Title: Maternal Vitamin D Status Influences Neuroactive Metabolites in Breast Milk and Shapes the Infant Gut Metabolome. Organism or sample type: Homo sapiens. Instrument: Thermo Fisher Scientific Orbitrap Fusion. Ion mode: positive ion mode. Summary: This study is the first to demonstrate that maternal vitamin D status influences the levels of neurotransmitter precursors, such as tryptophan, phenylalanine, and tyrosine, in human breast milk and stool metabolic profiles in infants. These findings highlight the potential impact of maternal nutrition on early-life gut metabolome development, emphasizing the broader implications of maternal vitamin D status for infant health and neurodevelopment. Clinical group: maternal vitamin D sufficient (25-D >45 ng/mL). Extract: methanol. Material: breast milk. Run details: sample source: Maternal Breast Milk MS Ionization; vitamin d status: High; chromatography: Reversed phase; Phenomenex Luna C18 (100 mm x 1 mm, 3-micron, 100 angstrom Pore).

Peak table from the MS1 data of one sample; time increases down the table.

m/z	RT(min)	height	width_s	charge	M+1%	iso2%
441.0526	1.66	1.6e4	4	-	-	-
194.0812	1.66	1.3e4	13	-	-	-
156.1019	1.66	1.3e4	19	-	-	-
296.0659	1.67	6.0e4	7	-	-	-
369.0856	1.67	4.9e4	4	2	48	-
325.0986	1.67	2.6e4	8	-	-	-
484.1421	1.67	2.4e4	8	-	-	-
372.5824	1.67	2.4e4	9	-	-	-
435.1254	1.67	2.3e4	5	-	-	-
371.3656	1.67	2.1e4	13	-	-	-
379.0634	1.67	2.0e4	7	-	-	-
216.0631	1.68	9.9e4	10	-	-	-
490.1959	1.68	8.7e4	9	-	-	-
220.5385	1.68	6.5e4	8	-	-	-
120.0655	1.68	5.8e4	10	-	-	-
222.0292	1.68	5.4e4	8	-	-	-
199.0250	1.68	3.2e4	6	-	-	-
176.1030	1.68	2.7e4	10	-	-	-
475.1763	1.68	2.6e4	5	-	-	-
129.0659	1.68	2.1e4	11	-	-	-
450.1271	1.68	2.0e4	8	-	-	-
373.0800	1.68	1.9e4	9	-	-	-
558.1785	1.69	6.0e4	9	-	-	-
126.0220	1.69	5.2e4	10	-	-	-
132.0655	1.69	3.9e4	12	-	-	-
543.1388	1.69	3.6e4	9	2	69	-
456.1818	1.69	2.3e4	8	-	-	-
443.1116	1.69	1.5e4	6	-	-	-
488.1603	1.69	1.5e4	5	-	-	-
468.1376	1.70	6.8e4	10	1	20	-
102.0550	1.70	6.0e4	12	-	-	-
246.1084	1.70	5.5e4	13	-	-	-
160.1332	1.70	5.5e4	9	-	-	-
343.1104	1.71	3.4e4	5	-	-	-
343.1077	1.71	2.5e4	7	-	-	-
258.1014	1.71	2.4e4	2	-	-	-
159.0764	1.71	1.9e4	10	-	-	-
149.0594	1.71	1.4e4	2	-	-	-
526.1888	1.72	8.6e4	12	1	22	-
460.3627	1.72	3.7e4	13	-	-	-
430.1549	1.72	1.9e4	9	-	-	-
491.1977	1.72	1.7e4	6	-	-	-
124.9998	1.72	1.5e4	7	-	-	-
258.0973	1.72	1.5e4	8	-	-	-
446.1193	1.72	1.4e4	65	-	-	-
518.3680	1.73	6.0e4	12	1	30	-
163.0558	1.73	2.2e4	4	-	-	-
404.1759	1.73	1.9e4	13	-	-	-
325.0939	1.73	1.6e4	7	-	-	-
371.2792	1.73	1.6e4	7	-	-	-
343.1333	1.74	6.4e4	4	-	-	-
474.1811	1.74	3.1e4	10	-	-	-
434.1757	1.74	1.7e4	12	-	-	-
371.3994	1.74	1.6e4	7	-	-	-
260.1142	1.75	7.7e4	12	-	-	-
325.1217	1.75	5.8e4	3	-	-	-
476.1604	1.75	4.0e4	20	-	-	-
474.1925	1.75	3.9e4	9	-	-	-
133.0801	1.75	3.0e4	10	-	-	-
371.2634	1.75	2.8e4	9	-	-	-
258.1166	1.75	2.8e4	7	-	-	-
636.2337	1.75	2.4e4	11	-	-	-
163.0633	1.75	2.3e4	8	-	-	-
493.1842	1.75	2.1e4	13	-	-	-
258.1200	1.75	2.1e4	10	-	-	-
173.5451	1.75	1.9e4	16	-	-	-
112.0506	1.75	1.7e4	9	-	-	-
244.0927	1.76	3.3e4	9	-	-	-
446.1863	1.77	6.9e4	11	1	19	-
163.0640	1.77	2.9e4	14	-	-	-
259.1069	1.77	2.3e4	12	-	-	-
369.1028	1.77	2.2e4	19	-	-	-
442.2280	1.77	1.7e4	10	-	-	-
325.1231	1.78	9.2e4	13	-	-	-
649.2171	1.78	9.2e4	20	-	-	-
400.1448	1.78	1.4e4	9	-	-	-
241.0706	1.79	4.7e4	25	-	-	-
586.2079	1.79	3.1e4	7	-	-	-
387.1689	1.80	1.7e4	25	-	-	-
361.1535	1.81	7.4e4	39	-	-	-
487.1651	1.82	6.1e4	20	-	-	-
369.3190	1.82	1.9e4	16	-	-	-
171.3086	1.83	7.9e4	21	-	-	-
109.0285	1.83	6.6e4	26	-	-	-
171.3110	1.83	6.5e4	19	-	-	-
117.0546	1.83	2.3e4	27	-	-	-
456.2072	1.83	1.4e4	10	-	-	-
416.2123	1.84	4.0e4	22	-	-	-
411.1606	1.84	3.3e4	24	-	-	-
371.2267	1.84	1.7e4	9	-	-	-
103.0391	1.85	4.3e4	27	-	-	-
414.3572	1.85	1.3e4	7	-	-	-
384.1497	1.85	6.8e4	17	-	-	-
115.0390	1.85	4.9e4	29	-	-	-
305.0866	1.85	2.4e4	19	-	-	-
179.0550	1.85	1.7e4	18	-	-	-
343.1342	1.86	8.9e4	22	-	-	-
325.1237	1.86	8.3e4	17	-	-	-
458.1862	1.86	5.3e4	9	-	-	-
362.1548	1.86	1.9e4	35	-	-	-
356.1186	1.86	1.9e4	17	-	-	-
247.0924	1.86	1.7e4	15	-	-	-
371.2308	1.86	1.6e4	5	-	-	-
145.0528	1.86	1.4e4	12	-	-	-
341.1078	1.87	3.3e4	18	-	-	-
647.2022	1.87	1.7e4	13	-	-	-
135.1016	1.87	1.4e4	23	-	-	-
426.1601	1.87	1.4e4	17	-	-	-
167.0703	1.87	1.4e4	15	-	-	-
427.1917	1.87	1.3e4	15	-	-	-
374.1289	1.88	6.4e4	20	-	-	-
265.1223	1.88	1.5e4	12	-	-	-
189.0394	1.88	1.4e4	19	-	-	-
512.1967	1.88	8.7e4	26	-	-	-
387.1129	1.88	3.2e4	12	-	-	-
323.0973	1.88	3.1e4	19	-	-	-
287.0761	1.88	2.4e4	13	-	-	-
404.1589	1.88	2.4e4	12	-	-	-
371.2864	1.88	2.2e4	11	-	-	-
161.0445	1.88	2.1e4	18	-	-	-
358.1344	1.88	1.9e4	19	-	-	-
343.1014	1.88	1.9e4	13	-	-	-
186.0777	1.88	1.6e4	2	-	-	-
325.0909	1.88	1.6e4	7	-	-	-
417.1712	1.88	1.5e4	10	-	-	-
174.1125	1.88	1.5e4	7	-	-	-
269.0654	1.88	1.4e4	11	-	-	-
133.0495	1.88	1.4e4	17	-	-	-
390.1856	1.89	1.9e4	25	-	-	-
150.0549	1.89	1.4e4	8	-	-	-
124.0394	1.89	1.3e4	12	-	-	-
207.0499	1.90	2.2e4	19	-	-	-
113.0234	1.90	2.0e4	17	-	-	-
374.1652	1.90	1.9e4	11	-	-	-
325.1304	1.90	1.8e4	12	-	-	-
371.2689	1.90	1.7e4	8	-	-	-
636.2401	1.90	1.5e4	12	-	-	-
139.0502	1.90	1.4e4	13	-	-	-
222.0972	1.91	3.0e4	15	-	-	-
376.1446	1.91	2.2e4	21	-	-	-
513.2000	1.91	2.1e4	23	-	-	-
107.0704	1.91	1.4e4	6	-	-	-
366.1395	1.92	5.1e4	13	-	-	-
168.0655	1.92	2.0e4	18	-	-	-
371.2946	1.93	5.1e4	4	-	-	-
138.0550	1.93	2.1e4	23	-	-	-
343.1389	1.94	3.8e4	12	-	-	-
258.1031	1.94	1.3e4	5	-	-	-
343.1350	1.95	7.3e4	12	-	-	-
163.0641	1.95	2.6e4	8	-	-	-
343.1682	1.95	1.5e4	7	-	-	-
635.2380	1.96	7.4e4	19	-	-	-
371.3574	1.96	1.4e4	5	-	-	-
372.3040	1.97	2.6e4	7	-	-	-
534.2386	1.97	1.9e4	11	-	-	-
617.2269	1.97	1.6e4	13	-	-	-
217.0706	1.97	1.5e4	19	-	-	-
540.6431	1.97	1.5e4	6	-	-	-
506.2073	1.98	4.5e4	28	-	-	-
443.6133	1.98	1.7e4	4	-	-	-
252.9971	1.98	1.3e4	17	-	-	-
431.1867	1.98	1.3e4	5	-	-	-
310.1213	1.98	2.0e4	21	-	-	-
371.2310	1.98	1.8e4	5	-	-	-
183.1744	1.98	1.3e4	11	-	-	-
204.0866	1.99	6.9e4	18	-	-	-
163.9402	1.99	1.3e4	16	-	-	-
371.2967	2.00	4.5e4	11	-	-	-
335.0638	2.00	3.0e4	10	-	-	-
472.1737	2.00	2.9e4	13	-	-	-
610.2249	2.00	2.5e4	11	-	-	-
564.2127	2.00	1.8e4	6	-	-	-
291.1074	2.00	1.6e4	13	-	-	-
282.1196	2.00	1.5e4	8	-	-	-
372.1004	2.00	1.3e4	13	-	-	-
471.1702	2.02	1.1e5	16	-	-	-
327.1285	2.02	3.6e4	15	-	-	-
343.1083	2.02	3.4e4	2	-	-	-
434.1863	2.02	2.8e4	16	-	-	-
372.3039	2.02	2.6e4	4	-	-	-
610.7267	2.02	1.7e4	6	-	-	-
278.1831	2.02	1.5e4	19	-	-	-
119.0896	2.02	1.4e4	4	-	-	-
159.1016	2.02	1.4e4	4	-	-	-
273.0968	2.02	2.7e4	13	-	-	-
186.1125	2.02	2.1e4	6	-	-	-
148.0968	2.02	1.3e4	9	-	-	-
488.3938	2.04	3.9e4	7	1	36	-
343.1036	2.04	1.9e4	16	-	-	-
152.0567	2.05	2.8e4	9	-	-	-
163.0641	2.05	1.9e4	8	-	-	-
173.5452	2.05	1.5e4	25	-	-	-
172.1332	2.05	1.4e4	30	-	-	-
202.1802	2.06	3.8e4	8	-	-	-
218.1387	2.06	3.4e4	6	-	-	-
271.2267	2.06	1.4e4	35	-	-	-
402.1603	2.07	6.0e4	19	-	-	-
229.0738	2.07	1.8e4	16	-	-	-
398.1653	2.07	1.4e4	10	-	-	-
416.1760	2.09	4.4e4	16	-	-	-
371.3535	2.09	1.7e4	6	-	-	-
247.0466	2.09	1.6e4	15	-	-	-
430.1914	2.09	8.0e4	14	1	18	-
372.1498	2.09	3.3e4	16	-	-	-
191.9716	2.09	2.0e4	25	-	-	-
540.6374	2.09	1.7e4	12	-	-	-
354.1083	2.10	1.1e5	17	2	37	-
525.1655	2.10	6.3e4	12	2	53	-
533.6560	2.10	6.2e4	13	2	37	-
140.0819	2.10	2.2e4	21	-	-	-
431.1865	2.10	1.4e4	8	-	-	-
488.0817	2.11	5.3e4	13	-	-	-
614.1687	2.11	4.9e4	18	2	57	-
246.0489	2.11	4.0e4	12	-	-	-
192.9794	2.11	3.7e4	29	-	-	-
543.6403	2.11	2.8e4	19	-	-	-
540.1427	2.11	2.6e4	10	2	88	-
606.1827	2.11	1.6e4	22	-	-	-
369.5852	2.12	3.7e4	15	-	-	-
371.5850	2.13	8.1e4	18	-	-	-
527.1365	2.13	2.0e4	18	-	-	-
427.1368	2.13	1.5e4	5	-	-	-
441.0525	2.13	1.5e4	25	-	-	-
371.3585	2.13	1.4e4	6	-	-	-
325.0978	2.14	1.8e4	7	-	-	-
542.6427	2.15	7.4e4	13	-	-	-
355.1073	2.15	1.4e4	7	-	-	-
362.5989	2.16	7.0e4	15	-	-	-
369.0855	2.16	6.0e4	19	-	-	-
245.0487	2.16	3.9e4	21	-	-	-
236.0434	2.16	3.6e4	19	-	-	-
444.0510	2.16	2.7e4	33	-	-	-
237.0625	2.16	5.0e4	13	-	-	-
372.5824	2.16	3.6e4	17	-	-	-
367.0816	2.16	3.1e4	25	-	-	-
414.3573	2.16	2.7e4	32	-	-	-
182.0336	2.16	2.6e4	14	-	-	-
435.1253	2.16	1.9e4	22	-	-	-
211.5332	2.16	1.7e4	26	-	-	-
414.0450	2.16	1.3e4	20	-	-	-
191.0389	2.17	8.6e4	20	-	-	-
448.2019	2.17	5.4e4	19	1	25	-
343.1354	2.17	2.5e4	3	-	-	-
113.0710	2.17	1.9e4	27	-	-	-
374.0798	2.17	1.5e4	13	-	-	-
443.1117	2.18	5.3e4	25	-	-	-
413.0867	2.18	1.5e4	32	-	-	-
190.0198	2.19	4.4e4	23	-	-	-
258.0059	2.19	2.4e4	24	-	-	-
458.3834	2.19	1.8e4	55	-	-	-
174.0448	2.19	1.7e4	15	-	-	-
234.9899	2.19	1.6e4	32	-	-	-
371.2279	2.19	2.1e4	15	-	-	-
117.1023	2.20	3.8e4	26	-	-	-
219.5383	2.20	3.7e4	28	-	-	-
373.0799	2.20	2.3e4	24	-	-	-
372.3035	2.20	2.2e4	8	-	-	-
371.2863	2.20	1.8e4	17	-	-	-
544.1394	2.20	1.6e4	5	-	-	-
492.1737	2.20	1.5e4	7	-	-	-
183.0501	2.21	3.8e4	19	-	-	-
625.6766	2.21	2.0e4	23	-	-	-
200.0442	2.22	5.1e4	22	-	-	-
490.1843	2.22	2.5e4	13	-	-	-
209.0305	2.22	2.3e4	24	-	-	-
150.0583	2.22	2.1e4	17	-	-	-
396.0346	2.23	9.5e4	25	-	-	-
211.5522	2.23	7.1e4	21	-	-	-
200.0253	2.23	3.9e4	28	-	-	-
325.1008	2.23	2.3e4	7	-	-	-
437.0610	2.23	1.8e4	20	-	-	-
203.5634	2.23	1.8e4	26	-	-	-
198.9688	2.23	1.5e4	31	-	-	-
199.0251	2.23	3.7e4	26	-	-	-
221.5362	2.23	3.6e4	21	-	-	-
343.1102	2.23	2.6e4	8	-	-	-
443.6133	2.23	2.1e4	17	-	-	-
371.2793	2.23	1.4e4	3	-	-	-
542.0921	2.25	1.5e4	23	-	-	-
163.9766	2.27	4.1e4	23	-	-	-
106.0864	2.27	2.8e4	29	-	-	-
304.2204	2.27	2.2e4	26	-	-	-
201.0230	2.27	2.1e4	22	-	-	-
212.0538	2.27	1.7e4	9	-	-	-
140.9957	2.27	1.5e4	27	-	-	-
220.5385	2.28	8.3e4	28	-	-	-
393.2668	2.28	3.6e4	28	-	-	-
371.3661	2.28	2.6e4	6	-	-	-
127.9794	2.28	2.1e4	23	-	-	-
343.1104	2.28	1.8e4	3	-	-	-
264.0678	2.28	1.4e4	11	-	-	-
210.5330	2.29	1.1e5	27	2	17	-
446.3835	2.29	3.2e4	29	1	36	-
444.1122	2.29	2.8e4	19	-	-	-
322.2310	2.29	2.2e4	23	-	-	-
454.6194	2.29	1.9e4	19	-	-	-
445.0482	2.30	3.0e4	33	-	-	-
132.9583	2.30	2.9e4	27	-	-	-
444.3679	2.30	2.6e4	28	-	-	-
397.0423	2.30	1.9e4	31	-	-	-
552.6481	2.30	1.4e4	25	-	-	-
191.5406	2.30	1.3e4	17	-	-	-
120.1019	2.31	3.2e4	30	-	-	-
122.0601	2.31	1.4e4	358	-	-	-
384.1787	2.31	1.4e4	21	-	-	-
191.0200	2.31	1.9e4	25	-	-	-
221.0402	2.31	1.5e4	21	-	-	-
409.2710	2.32	4.5e4	26	1	24	-
272.0540	2.33	2.4e4	26	-	-	-
177.9560	2.33	2.5e4	27	-	-	-
381.5908	2.33	2.2e4	16	-	-	-
104.9634	2.34	1.7e4	25	-	-	-
146.9613	2.34	1.5e4	23	-	-	-
114.9716	2.35	2.2e4	31	-	-	-
251.0761	2.36	1.3e4	6	-	-	-
128.9508	2.36	5.3e4	28	-	-	-
139.9879	2.36	3.2e4	26	-	-	-
149.9610	2.36	2.8e4	25	-	-	-
369.3189	2.37	1.7e4	14	-	-	-
182.9851	2.40	6.1e4	28	-	-	-
150.9688	2.40	1.9e4	25	-	-	-
104.0707	2.40	1.6e4	38	-	-	-
371.3682	2.41	3.6e4	6	-	-	-
371.3496	2.41	2.2e4	16	-	-	-
125.9863	2.41	1.4e4	25	-	-	-
311.1165	2.44	2.7e4	10	-	-	-
434.3005	2.44	1.4e4	32	-	-	-
371.2920	2.45	3.2e4	8	-	-	-
260.0529	2.45	1.5e4	8	-	-	-
118.9674	2.45	1.4e4	24	-	-	-
115.9641	2.46	2.2e4	24	-	-	-
237.1485	2.47	1.5e4	217	-	-	-
292.1026	2.47	6.1e4	12	-	-	-
393.2973	2.47	2.6e4	25	-	-	-
154.9902	2.47	1.4e4	27	-	-	-
324.0591	2.49	7.8e4	45	-	-	-
274.0921	2.50	6.2e4	13	-	-	-
371.2828	2.52	1.4e4	8	-	-	-
344.0853	2.54	2.8e4	12	-	-	-
335.0738	2.56	2.5e4	8	-	-	-
371.2294	2.57	2.2e4	21	-	-	-
423.0893	2.60	3.9e4	10	-	-	-
432.0112	2.60	3.0e4	11	-	-	-
437.0154	2.60	1.6e4	11	-	-	-
261.0369	2.61	1.5e4	15	-	-	-
434.3001	2.61	1.3e4	7	-	-	-
435.0168	2.62	3.2e4	15	-	-	-
371.3443	2.62	2.4e4	19	-	-	-
427.0755	2.62	1.5e4	13	-	-	-
131.9298	2.62	2.7e4	9	-	-	-
371.2840	2.62	2.2e4	3	-	-	-
434.0220	2.62	1.5e4	12	-	-	-
371.3037	2.63	1.0e5	6	-	-	-
371.2636	2.63	3.2e4	24	-	-	-
172.9564	2.63	1.8e4	9	-	-	-
371.3786	2.63	1.5e4	9	-	-	-
371.3527	2.65	1.5e4	6	-	-	-
444.4040	2.65	1.4e4	116	-	-	-
311.1852	2.65	1.3e4	30	-	-	-
433.0189	2.65	1.0e5	13	-	-	-
185.0809	2.65	1.8e4	406	-	-	-
371.2762	2.65	1.3e4	8	-	-	-
203.1278	2.65	1.3e4	331	-	-	-
149.9404	2.66	2.6e4	9	-	-	-
269.2111	2.66	2.0e4	86	-	-	-
173.0209	2.68	1.7e4	13	-	-	-
169.0514	2.68	1.4e4	3	-	-	-
434.3003	2.68	1.3e4	7	-	-	-
371.3404	2.69	3.6e4	10	-	-	-
372.3322	2.69	2.8e4	12	-	-	-
515.1364	2.69	2.2e4	16	-	-	-
371.2636	2.72	3.0e4	19	-	-	-
371.3596	2.72	2.1e4	6	-	-	-
157.0859	2.73	2.5e4	459	-	-	-
434.8818	2.73	1.9e4	204	-	-	-
169.0520	2.73	1.3e4	3	-	-	-
159.1016	2.74	1.5e4	327	-	-	-
382.2512	2.74	1.5e4	9	-	-	-
223.1158	2.74	1.4e4	102	-	-	-
257.1002	2.75	1.3e4	66	-	-	-
168.0550	2.75	2.3e4	174	-	-	-
441.0997	2.75	2.0e4	27	-	-	-
434.3007	2.75	1.5e4	4	-	-	-
215.1278	2.77	1.5e4	326	-	-	-
169.0514	2.77	1.3e4	4	-	-	-
445.1194	2.78	6.0e4	278	-	-	-
371.3650	2.78	3.0e4	9	-	-	-
167.0703	2.78	1.8e4	327	-	-	-
393.2899	2.78	1.6e4	51	-	-	-
239.1129	2.78	2.8e4	355	-	-	-
198.1125	2.78	1.6e4	276	-	-	-
237.1849	2.78	1.4e4	40	-	-	-
149.0597	2.80	2.0e4	404	-	-	-
299.0616	2.80	1.6e4	112	-	-	-
299.2944	2.80	1.3e4	8	-	-	-
278.1831	2.81	2.3e4	49	-	-	-
173.0808	2.81	2.1e4	419	-	-	-
610.2248	2.81	1.9e4	13	-	-	-
219.1743	2.81	1.4e4	132	-	-	-
405.3211	2.82	4.1e4	67	-	-	-
